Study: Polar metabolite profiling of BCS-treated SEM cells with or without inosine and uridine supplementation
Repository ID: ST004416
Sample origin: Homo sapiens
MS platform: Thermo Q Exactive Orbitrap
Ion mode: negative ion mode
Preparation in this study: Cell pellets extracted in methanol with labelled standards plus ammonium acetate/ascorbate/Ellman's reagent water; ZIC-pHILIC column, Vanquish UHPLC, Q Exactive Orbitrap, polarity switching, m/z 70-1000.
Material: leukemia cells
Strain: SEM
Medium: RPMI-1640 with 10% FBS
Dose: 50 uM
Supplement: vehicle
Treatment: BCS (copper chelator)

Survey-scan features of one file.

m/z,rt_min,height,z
144.008,7.26,2.2e6,-
351.038,7.29,2.6e6,-
317.032,7.33,1.8e6,1
87.009,7.35,4.1e6,-
345.027,7.35,1.8e6,-
362.041,7.37,3.0e6,-
143.000,7.39,2.5e6,-
145.009,7.43,2.6e6,-
99.009,7.45,2.4e6,-
291.036,7.49,1.2e7,1
335.043,7.53,1.1e8,1
135.031,7.53,7.3e7,-
334.046,7.53,2.5e7,-
363.038,7.53,1.2e7,1
309.046,7.53,7.6e6,-
381.048,7.53,4.4e6,-
281.051,7.53,3.8e6,-
197.809,7.53,2.4e6,-
380.064,7.53,2.1e6,-
195.812,7.53,1.7e6,-
145.015,7.54,6.8e8,1
87.009,7.54,7.6e6,-
143.000,7.54,6.4e6,-
71.014,7.54,3.2e6,1
180.992,7.56,7.0e6,1
391.032,7.56,3.4e6,1
161.010,7.56,2.6e6,-
664.119,7.56,1.8e6,-
214.997,7.58,3.4e6,1
231.051,7.58,2.8e6,1
319.048,7.62,1.8e6,1
115.005,7.64,2.1e7,-
147.031,7.64,7.9e6,1
309.063,7.64,5.4e6,1
145.011,7.64,3.3e6,-
143.000,7.66,1.2e7,1
173.010,7.66,1.0e7,1
87.009,7.66,8.0e6,-
365.053,7.66,7.7e6,-
195.052,7.66,6.2e6,1
208.986,7.66,5.9e6,1
99.009,7.66,5.2e6,1
364.057,7.66,2.0e6,-
383.047,7.66,2.0e6,1
165.041,7.68,1.4e8,1
226.997,7.68,3.9e7,1
339.074,7.68,1.3e7,1
337.058,7.68,7.8e6,1
338.078,7.68,3.4e6,-
323.062,7.68,3.3e6,1
111.010,7.68,2.4e6,-
226.013,7.68,2.0e6,-
331.072,7.70,3.8e6,1
336.062,7.72,2.0e6,-
98.967,7.72,1.9e6,-
96.970,7.74,4.4e6,-
349.058,7.77,4.1e6,1
168.014,7.81,2.0e6,-
265.056,7.83,3.5e6,1
145.063,7.89,5.3e6,-
435.078,7.91,2.8e6,1
145.063,7.97,8.7e6,1
347.043,7.97,2.5e6,-
94.981,7.97,2.5e6,-
169.015,7.97,1.7e6,-
375.037,8.00,1.4e7,1
245.030,8.00,5.2e6,1
249.025,8.00,3.4e6,1
393.048,8.00,3.4e6,-
119.036,8.02,2.5e6,-
175.043,8.02,1.6e6,-
86.000,8.06,1.9e6,-
124.009,8.08,3.2e7,1
175.017,8.08,2.9e7,-
175.030,8.10,1.4e8,-
175.032,8.10,9.5e7,-
175.034,8.10,3.6e7,-
322.021,8.12,1.6e6,-
175.018,8.14,4.2e7,-
174.964,8.14,1.5e7,1
300.039,8.14,1.4e7,1
175.014,8.14,1.2e7,-
174.018,8.14,1.1e7,-
353.061,8.16,4.5e6,-
86.001,8.16,3.2e6,-
211.002,8.16,3.1e6,-
175.086,8.18,1.3e7,-
174.961,8.18,8.8e6,-
71.014,8.18,4.6e6,-
175.057,8.18,2.0e6,-
358.046,8.20,1.3e7,-
393.013,8.20,1.7e6,-
351.057,8.22,1.4e8,-
359.042,8.22,4.6e7,1
213.982,8.22,5.6e6,-
375.002,8.22,2.4e6,-
175.026,8.23,4.7e9,1
85.029,8.23,3.0e6,-
131.036,8.25,1.7e6,-
113.026,8.27,7.3e6,-
175.003,8.27,4.4e6,-
175.053,8.27,2.8e6,-
175.046,8.27,2.6e6,-
115.005,8.29,1.1e8,1
87.009,8.29,2.9e7,-
71.014,8.29,4.9e6,-
175.049,8.29,4.2e6,-
373.039,8.33,1.2e7,-
112.989,8.33,4.9e6,-
176.021,8.33,2.8e6,-
253.002,8.33,2.2e6,-
175.088,8.35,1.4e7,1
352.060,8.39,2.1e7,-
175.008,8.39,5.0e6,-
87.009,8.41,2.7e7,1
174.999,8.41,3.6e6,-
175.049,8.41,3.3e6,-
169.993,8.41,2.7e6,-
83.014,8.41,2.0e6,-
174.965,8.43,1.5e7,-
86.001,8.43,3.1e6,-
127.005,8.44,1.3e7,1
175.085,8.44,8.5e6,-
175.042,8.44,3.9e6,-
198.991,8.44,3.5e6,-
157.015,8.44,2.1e6,-
534.122,8.46,1.2e7,1
143.000,8.46,2.9e6,-
175.010,8.48,5.4e6,-
155.000,8.48,3.6e6,-
146.047,8.50,2.7e7,-
175.000,8.50,3.2e6,-
570.998,8.50,2.7e6,-
277.056,8.52,7.2e6,1
197.987,8.54,4.3e7,-
229.977,8.54,4.5e6,-
321.046,8.54,1.9e6,-
406.008,8.56,7.7e6,1
128.037,8.56,5.9e6,-
199.983,8.56,2.5e6,-
182.010,8.58,4.1e6,-
174.966,8.58,3.9e6,-
408.059,8.58,2.6e6,1
305.051,8.58,2.0e6,-
174.961,8.58,1.9e6,-
367.052,8.60,2.3e7,1
138.021,8.60,2.4e6,-
174.042,8.64,2.9e6,-
71.014,8.64,1.8e6,-
96.970,8.65,1.6e6,-
304.061,8.67,1.7e7,1
307.065,8.67,3.7e6,-
503.054,8.69,4.2e7,1
153.998,8.69,2.5e7,-
99.009,8.69,3.2e6,-
506.058,8.71,8.7e6,1
135.031,8.71,4.5e6,-
75.009,8.71,2.3e6,-
99.009,8.75,3.1e6,-
171.008,8.77,2.0e7,1
347.039,8.77,1.4e7,1
75.009,8.85,6.7e6,1
435.078,8.87,8.9e6,1
374.041,8.87,5.3e6,-
375.038,8.88,2.0e7,1
135.031,8.88,5.0e6,-
319.031,8.90,1.6e6,1
99.009,8.92,2.6e6,-
75.009,8.96,3.8e6,-
393.048,9.00,8.5e6,1
94.981,9.00,3.3e6,-
392.052,9.00,2.1e6,-
426.022,9.02,4.1e6,1
385.062,9.08,1.5e7,1
339.057,9.08,6.5e6,1
606.074,9.08,4.9e6,1
381.048,9.08,2.1e6,1
117.021,9.10,8.9e6,1
145.016,9.10,3.7e6,-
365.053,9.10,1.7e6,1
94.981,9.12,3.6e6,-
85.029,9.17,4.7e6,-
130.024,9.17,3.2e6,-
71.014,9.17,1.7e6,-
83.014,9.19,2.7e6,-
87.009,9.21,2.7e7,-
408.047,9.21,1.1e7,-
101.025,9.21,6.0e6,1
390.036,9.21,5.2e6,-
426.955,9.21,3.4e6,1
426.057,9.23,7.4e6,-
75.009,9.25,2.8e6,-
191.021,9.27,1.2e8,1
147.031,9.27,9.3e7,1
129.021,9.27,7.6e7,1
409.043,9.27,4.7e7,1
209.031,9.27,4.2e7,1
87.009,9.27,3.1e7,1
427.054,9.27,3.1e7,1
391.032,9.27,2.2e7,1
